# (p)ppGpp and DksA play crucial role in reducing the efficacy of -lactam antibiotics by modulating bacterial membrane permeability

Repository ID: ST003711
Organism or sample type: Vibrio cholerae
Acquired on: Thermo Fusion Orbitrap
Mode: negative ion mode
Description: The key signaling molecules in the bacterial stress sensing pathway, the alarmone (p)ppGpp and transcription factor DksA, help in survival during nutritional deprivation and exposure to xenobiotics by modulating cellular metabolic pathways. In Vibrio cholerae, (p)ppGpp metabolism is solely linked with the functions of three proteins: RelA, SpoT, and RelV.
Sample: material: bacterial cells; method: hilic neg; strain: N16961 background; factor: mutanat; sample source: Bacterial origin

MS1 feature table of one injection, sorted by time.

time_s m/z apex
180 223.0824 1.3e4
180 255.0889 1.3e4
180 435.1524 1.2e4
180 212.0751 9.2e3
180 346.9282 9.0e3
180 227.0329 7.7e3
180 136.9967 6.0e3
182 182.8345 4.4e4
182 251.0442 3.4e4
182 362.9327 2.7e4
182 290.9973 2.4e4
182 244.0148 2.1e4
182 157.0366 1.9e4
182 276.1026 1.9e4
182 364.9299 1.7e4
182 273.0262 1.6e4
182 186.8285 1.6e4
182 162.9398 1.5e4
182 269.2488 1.5e4
182 109.0406 1.4e4
182 141.0668 1.3e4
182 173.0091 1.3e4
182 171.0775 1.3e4
182 126.0171 9.9e3
182 260.1254 9.2e3
182 392.6529 8.7e3
182 166.8604 6.2e3
184 92.9278 5.9e4
184 332.6970 5.4e4
184 247.1705 4.6e4
184 411.1079 4.5e4
184 184.8315 4.5e4
184 377.1356 4.5e4
184 340.0722 4.4e4
184 334.6943 4.2e4
184 256.7672 3.7e4
184 177.0040 3.6e4
184 119.9468 3.1e4
184 330.6998 3.1e4
184 246.0985 2.9e4
184 316.7230 2.5e4
184 288.8927 2.5e4
184 216.9077 2.2e4
184 406.6296 2.1e4
184 153.0668 2.0e4
184 318.7202 2.0e4
184 296.1002 2.0e4
184 191.1077 1.9e4
184 362.8254 1.9e4
184 408.6269 1.9e4
184 480.5622 1.9e4
184 314.7259 1.9e4
184 482.5595 1.9e4
184 336.6914 1.7e4
184 137.9178 1.7e4
184 135.0450 1.5e4
184 484.5567 1.4e4
184 438.7552 1.4e4
184 134.9433 1.3e4
184 196.9858 1.2e4
184 242.7904 1.2e4
184 359.7159 1.1e4
184 556.4920 1.1e4
184 390.6555 1.1e4
184 91.0300 1.1e4
184 290.8405 1.1e4
184 265.1482 1.1e4
184 290.8900 1.1e4
184 112.8969 1.1e4
184 262.7588 1.1e4
184 436.7579 1.1e4
184 404.6325 1.0e4
184 160.9857 9.7e3
184 464.5883 9.7e3
184 121.9439 9.6e3
184 466.1947 9.2e3
184 116.0796 9.0e3
184 285.7833 9.0e3
184 209.8536 8.8e3
184 114.9801 8.2e3
184 540.5181 7.8e3
184 222.9680 7.5e3
184 326.1879 7.5e3
184 293.8780 7.5e3
184 208.0130 7.3e3
184 586.3048 7.0e3
184 198.0408 6.9e3
184 357.7187 6.7e3
184 167.8775 6.3e3
184 224.1657 5.9e3
184 486.5542 5.2e3
186 311.1688 5.8e4
186 155.0016 5.2e4
186 96.9696 5.2e4
186 135.9208 4.9e4
186 345.1781 4.6e4
186 172.0614 3.4e4
186 141.9237 2.8e4
186 205.1598 2.6e4
186 220.9710 2.1e4
186 146.9658 1.7e4
186 135.9708 1.7e4
186 370.1622 1.1e4
186 240.7932 1.1e4
186 283.7862 1.1e4
186 167.0019 1.0e4
186 267.1464 1.0e4
186 390.2945 9.7e3
186 466.5851 9.4e3
186 244.7875 8.2e3
186 273.1459 7.9e3
186 207.1391 7.9e3
186 300.0857 7.8e3
186 183.9685 6.8e3
186 215.0198 6.8e3
186 86.0245 6.4e3
186 158.1266 6.4e3
186 348.9254 5.7e3
188 242.9855 2.2e4
188 564.8014 1.3e4
188 344.1829 1.3e4
188 331.1625 9.4e3
188 600.7779 9.3e3
188 524.8479 9.0e3
188 244.9824 9.0e3
188 562.8040 8.6e3
188 477.9345 7.9e3
188 602.7754 7.7e3
188 284.1617 7.1e3
188 139.9754 6.5e3
189 416.9360 5.6e4
189 158.9889 5.4e4
189 452.9127 3.8e4
189 450.9155 3.6e4
189 490.8687 3.3e4
189 488.8714 2.9e4
189 756.9521 1.7e4
189 483.0409 1.6e4
189 454.9099 1.6e4
189 492.8659 1.6e4
189 418.9335 1.4e4
189 96.0089 1.2e4
189 526.8453 1.1e4
189 472.8974 1.0e4
189 434.9416 9.5e3
189 505.1725 7.8e3
189 468.2475 6.2e3
189 528.8425 5.9e3
189 408.9465 5.4e3
191 267.0228 1.9e4
191 474.8944 1.3e4
191 445.1214 8.6e3
191 423.0093 8.4e3
191 377.9863 7.4e3
191 514.9131 7.0e3
191 441.9577 6.5e3
191 792.9284 5.4e3
193 349.0767 4.9e4
193 449.0121 3.0e4
193 373.1002 1.8e4
193 267.0334 1.5e4
193 346.9998 1.1e4
193 500.8976 7.2e3
193 870.8565 7.1e3
193 935.1261 5.2e3
195 325.0322 5.9e4
195 304.0476 2.3e4
195 438.9832 2.3e4
195 267.1240 1.6e4
195 612.0877 9.6e3
195 348.9977 9.2e3
195 731.0043 8.7e3
196 720.9937 2.4e4
196 758.9495 1.9e4
196 434.9964 1.5e4
196 667.0458 1.3e4
196 380.9774 1.1e4
196 633.0660 1.0e4
196 710.0388 8.5e3
196 987.0772 7.5e3
196 489.8747 4.9e3
198 254.0802 4.0e4
198 398.9648 2.1e4
198 722.9729 2.0e4
198 344.0068 1.5e4
198 400.9621 1.4e4
198 306.0447 1.2e4
198 706.9991 9.1e3
198 724.9706 8.8e3
198 136.0344 8.6e3
198 211.0013 8.5e3
198 794.9077 7.4e3
198 300.1820 6.2e3
198 417.9395 6.0e3
200 424.9676 2.8e4
200 473.2182 1.9e4
200 160.0614 1.8e4
200 256.0777 1.4e4
200 440.9806 9.5e3
200 433.0382 9.2e3
